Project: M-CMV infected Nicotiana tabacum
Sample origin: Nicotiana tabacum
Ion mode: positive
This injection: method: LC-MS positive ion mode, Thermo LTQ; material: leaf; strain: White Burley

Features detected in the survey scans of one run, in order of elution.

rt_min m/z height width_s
4.61 450.3 1.9e4 2
4.61 240.1 1.5e4 6
4.61 905.2 1.5e4 6
4.61 501.1 1.3e4 3
4.61 614.3 1.3e4 3
4.61 372.1 5.0e4 3
4.61 732.8 3.1e4 3
4.61 438.5 2.8e4 2
4.61 340.2 2.1e4 5
4.62 440.1 4.7e4 2
4.62 586.8 1.4e4 2
4.63 207.3 4.1e4 3
4.63 230.3 3.8e4 3
4.63 431.6 3.2e4 3
4.63 437.9 2.5e4 3
4.63 144.1 2.5e4 2
4.63 254.2 2.4e4 4
4.63 370.3 2.1e4 4
4.63 282.1 2.0e4 6
4.63 463.2 1.7e4 6
4.63 790.4 1.4e4 5
4.64 292.0 2.0e4 2
4.64 702.7 2.0e4 2
4.64 815.5 1.3e4 11
4.64 389.1 6.6e4 2
4.64 391.1 5.8e4 2
4.64 462.5 1.5e4 3
4.64 903.7 1.4e4 4
4.64 636.4 1.4e4 8
4.64 463.7 1.4e4 6
4.64 82.4 1.4e4 4
4.64 653.2 1.3e4 2
4.65 313.4 3.3e4 3
4.65 273.2 2.5e4 2
4.65 399.4 2.1e4 4
4.65 190.1 2.0e4 8
4.65 393.2 1.9e4 2
4.65 447.3 1.6e4 6
4.65 326.2 1.6e4 4
4.65 726.1 1.6e4 4
